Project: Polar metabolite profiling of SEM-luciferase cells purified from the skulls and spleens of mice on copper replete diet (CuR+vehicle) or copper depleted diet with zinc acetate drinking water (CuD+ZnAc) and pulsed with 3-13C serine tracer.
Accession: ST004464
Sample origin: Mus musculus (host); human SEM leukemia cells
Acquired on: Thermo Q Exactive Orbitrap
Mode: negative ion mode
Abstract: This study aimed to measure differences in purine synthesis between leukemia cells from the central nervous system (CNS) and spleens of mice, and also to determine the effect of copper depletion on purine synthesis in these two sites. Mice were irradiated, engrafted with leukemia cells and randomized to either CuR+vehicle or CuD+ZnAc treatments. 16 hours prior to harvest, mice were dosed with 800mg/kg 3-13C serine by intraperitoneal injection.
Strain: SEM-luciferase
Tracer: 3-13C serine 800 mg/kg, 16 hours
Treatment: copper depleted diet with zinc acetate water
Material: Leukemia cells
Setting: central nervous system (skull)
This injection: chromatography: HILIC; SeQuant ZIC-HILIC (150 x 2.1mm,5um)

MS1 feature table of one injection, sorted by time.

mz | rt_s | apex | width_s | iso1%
461.059 | 644 | 7.7e5 | 21 | -
166.055 | 644 | 4.6e5 | 87 | -
767.252 | 644 | 3.8e5 | 12 | -
197.915 | 644 | 2.9e5 | 13 | -
171.030 | 644 | 2.6e5 | 16 | -
492.944 | 644 | 2.2e5 | 30 | -
348.027 | 644 | 2.1e5 | 6 | -
153.031 | 644 | 2.0e5 | 16 | -
298.157 | 644 | 1.9e5 | 7 | -
426.042 | 644 | 1.8e5 | 8 | -
331.073 | 644 | 1.6e5 | 13 | -
176.040 | 645 | 3.1e5 | 14 | -
128.011 | 645 | 1.9e5 | 16 | -
297.245 | 645 | 1.9e5 | 13 | -
259.023 | 646 | 1.7e6 | 15 | -
451.075 | 646 | 5.2e5 | 17 | -
353.054 | 646 | 5.1e5 | 21 | -
281.052 | 646 | 2.7e5 | 17 | -
317.148 | 646 | 2.6e5 | 7 | -
206.031 | 646 | 2.4e5 | 20 | -
317.101 | 646 | 2.2e5 | 6 | -
869.303 | 646 | 2.0e5 | 9 | -
146.018 | 646 | 1.9e5 | 18 | -
171.067 | 646 | 1.9e5 | 10 | -
171.103 | 646 | 1.9e5 | 7 | -
299.042 | 647 | 3.7e5 | 21 | -
207.031 | 647 | 2.2e5 | 64 | -
461.075 | 647 | 2.0e5 | 13 | -
435.080 | 647 | 1.7e5 | 14 | -
170.046 | 647 | 1.6e5 | 17 | -
241.060 | 648 | 9.2e5 | 22 | -
153.991 | 648 | 7.8e5 | 28 | -
175.017 | 648 | 3.5e5 | 15 | -
343.025 | 648 | 2.8e5 | 10 | -
73.030 | 648 | 2.8e5 | 68 | -
465.090 | 648 | 2.6e5 | 16 | -
237.078 | 648 | 2.0e5 | 7 | -
157.015 | 649 | 9.5e5 | 64 | -
357.048 | 649 | 4.4e5 | 16 | -
124.041 | 649 | 3.4e5 | 28 | -
135.971 | 649 | 2.4e5 | 28 | -
471.079 | 649 | 2.3e5 | 12 | -
161.994 | 649 | 2.2e5 | 37 | -
100.004 | 649 | 1.9e5 | 14 | -
291.037 | 649 | 1.8e5 | 9 | -
145.062 | 649 | 1.7e5 | 18 | -
297.884 | 651 | 6.1e5 | 38 | -
229.977 | 651 | 4.4e5 | 43 | -
539.071 | 651 | 3.6e5 | 20 | -
395.084 | 651 | 2.8e5 | 18 | -
377.038 | 651 | 1.8e5 | 12 | -
341.074 | 652 | 2.4e6 | 15 | 16
245.031 | 652 | 1.8e6 | 15 | 12
367.053 | 652 | 1.7e6 | 29 | 15
309.508 | 652 | 6.3e5 | 12 | -
186.047 | 652 | 3.2e5 | 16 | -
407.085 | 652 | 2.8e5 | 43 | -
216.929 | 652 | 1.9e5 | 31 | -
243.045 | 652 | 1.9e5 | 16 | -
426.044 | 652 | 1.5e5 | 21 | -
82.030 | 652 | 1.4e5 | 10 | -
335.008 | 653 | 3.4e6 | 14 | 14
425.083 | 653 | 1.3e6 | 13 | 17
108.992 | 653 | 1.2e6 | 61 | -
295.886 | 653 | 7.4e5 | 39 | -
295.032 | 653 | 6.3e5 | 12 | -
135.036 | 653 | 4.4e5 | 7 | -
172.959 | 653 | 4.2e5 | 34 | -
318.096 | 653 | 3.1e5 | 14 | -
246.991 | 653 | 2.8e5 | 9 | -
495.081 | 653 | 2.5e5 | 31 | -
166.052 | 653 | 2.3e5 | 76 | -
233.031 | 653 | 2.2e5 | 17 | -
159.067 | 653 | 1.8e5 | 9 | -
197.984 | 654 | 3.3e6 | 18 | -
286.920 | 654 | 1.6e6 | 147 | -
303.018 | 654 | 1.2e6 | 14 | -
742.073 | 654 | 9.3e5 | 14 | 38
337.023 | 654 | 4.5e5 | 13 | -
459.907 | 654 | 4.0e5 | 47 | -
291.018 | 654 | 3.1e5 | 12 | -
429.090 | 654 | 2.4e5 | 14 | -
183.030 | 654 | 2.1e5 | 21 | -
154.948 | 654 | 2.1e5 | 15 | -
168.044 | 654 | 1.9e5 | 21 | -
275.042 | 655 | 8.9e5 | 27 | -
319.013 | 655 | 7.6e5 | 14 | -
263.042 | 655 | 3.5e5 | 24 | -
302.021 | 655 | 3.2e5 | 16 | -
156.013 | 655 | 1.9e5 | 49 | -
237.125 | 655 | 1.5e5 | 14 | -
334.011 | 656 | 7.8e5 | 13 | -
263.022 | 656 | 3.5e5 | 13 | -
578.962 | 656 | 3.1e5 | 25 | -
318.016 | 656 | 2.6e5 | 7 | -
121.003 | 656 | 1.8e5 | 10 | -
197.980 | 657 | 1.8e6 | 35 | -
275.089 | 657 | 1.1e6 | 12 | -
379.090 | 657 | 6.6e5 | 53 | -
349.056 | 657 | 6.2e5 | 14 | -
285.074 | 657 | 4.6e5 | 16 | -
120.002 | 657 | 4.6e5 | 16 | -
201.005 | 657 | 2.5e5 | 20 | -
125.036 | 657 | 2.0e5 | 29 | -
303.084 | 659 | 1.8e6 | 14 | 13
393.009 | 659 | 1.2e6 | 27 | -
149.010 | 659 | 1.1e6 | 15 | -
323.063 | 659 | 6.9e5 | 18 | -
505.066 | 659 | 4.6e5 | 21 | -
235.046 | 659 | 4.5e5 | 20 | -
375.039 | 659 | 2.9e5 | 29 | -
224.057 | 659 | 2.4e5 | 42 | -
295.068 | 659 | 2.3e5 | 37 | -
237.026 | 659 | 1.6e5 | 8 | -
196.980 | 659 | 1.5e5 | 13 | -
186.005 | 659 | 1.4e5 | 9 | -
343.033 | 660 | 6.7e5 | 10 | -
523.077 | 660 | 5.7e5 | 17 | -
206.968 | 660 | 5.1e5 | 18 | -
377.014 | 660 | 4.4e5 | 18 | -
313.021 | 660 | 4.2e5 | 20 | -
337.043 | 660 | 2.9e5 | 50 | -
370.980 | 660 | 2.6e5 | 9 | -
195.030 | 660 | 2.5e5 | 21 | -
361.019 | 660 | 2.3e5 | 10 | -
297.245 | 660 | 1.9e5 | 8 | -
282.954 | 660 | 1.8e5 | 10 | -
171.103 | 660 | 1.8e5 | 28 | -
288.132 | 660 | 1.8e5 | 10 | -
94.030 | 660 | 1.7e5 | 34 | -
265.057 | 661 | 8.4e5 | 13 | -
408.061 | 661 | 5.3e5 | 35 | -
213.041 | 661 | 4.8e5 | 16 | -
580.961 | 661 | 4.6e5 | 17 | -
294.180 | 661 | 2.5e5 | 55 | -
189.505 | 662 | 4.7e5 | 16 | -
115.040 | 662 | 3.1e5 | 73 | -
513.092 | 662 | 2.9e5 | 20 | -
231.052 | 662 | 2.9e5 | 28 | -
260.126 | 662 | 2.8e5 | 14 | -
241.036 | 662 | 2.5e5 | 20 | -
146.018 | 662 | 2.4e5 | 36 | -
210.983 | 662 | 2.4e5 | 25 | -
263.977 | 662 | 2.1e5 | 13 | -
331.073 | 662 | 2.0e5 | 24 | -
200.994 | 662 | 1.8e5 | 15 | -
160.026 | 662 | 1.6e5 | 17 | -
499.990 | 662 | 1.5e5 | 10 | -
322.046 | 663 | 2.0e6 | 14 | 10
426.071 | 663 | 1.1e6 | 20 | -
197.914 | 663 | 4.4e5 | 12 | -
541.087 | 663 | 3.9e5 | 21 | -
261.062 | 663 | 2.8e5 | 32 | -
164.036 | 663 | 2.3e5 | 37 | -
221.031 | 663 | 2.2e5 | 29 | -
407.065 | 663 | 1.5e5 | 18 | -
423.995 | 664 | 9.3e5 | 13 | -
285.026 | 664 | 8.3e5 | 17 | -
125.007 | 664 | 6.3e5 | 52 | -
395.025 | 664 | 3.1e5 | 19 | -
588.006 | 664 | 3.0e5 | 8 | -
249.062 | 664 | 2.8e5 | 27 | -
225.041 | 664 | 2.0e5 | 20 | -
119.035 | 664 | 1.9e5 | 27 | -
522.080 | 664 | 1.9e5 | 14 | -
130.999 | 664 | 1.8e5 | 9 | -
485.097 | 664 | 1.7e5 | 9 | -
380.017 | 666 | 2.2e6 | 16 | 9
197.978 | 666 | 1.8e6 | 37 | -
168.981 | 666 | 1.6e6 | 13 | -
153.991 | 666 | 8.7e5 | 21 | -
465.090 | 666 | 2.6e5 | 9 | -
265.149 | 666 | 2.3e5 | 32 | -
154.948 | 666 | 2.0e5 | 10 | -
304.080 | 667 | 2.2e5 | 12 | -
261.074 | 667 | 1.8e5 | 9 | -
215.978 | 667 | 1.7e5 | 24 | -
288.918 | 668 | 7.7e5 | 118 | -
365.038 | 668 | 7.5e5 | 15 | -
477.071 | 668 | 6.5e5 | 14 | -
396.972 | 668 | 3.8e5 | 17 | -
153.020 | 668 | 3.4e5 | 80 | -
232.011 | 668 | 2.9e5 | 27 | -
257.031 | 668 | 2.8e5 | 12 | -
159.067 | 668 | 2.2e5 | 15 | -
187.062 | 668 | 2.0e5 | 28 | -
269.132 | 668 | 1.7e5 | 39 | -
476.075 | 668 | 1.7e5 | 9 | -
112.004 | 668 | 1.6e5 | 37 | -
391.090 | 668 | 1.4e5 | 8 | -
321.056 | 669 | 2.1e5 | 8 | -
435.079 | 669 | 2.0e5 | 14 | -
287.924 | 669 | 2.0e5 | 22 | -
180.031 | 669 | 1.9e5 | 53 | -
200.003 | 669 | 1.8e5 | 10 | -
113.036 | 669 | 1.8e5 | 24 | -
279.037 | 670 | 9.7e5 | 14 | -
171.030 | 670 | 2.6e5 | 44 | -
270.993 | 670 | 2.5e5 | 30 | -
271.058 | 670 | 2.3e5 | 10 | -
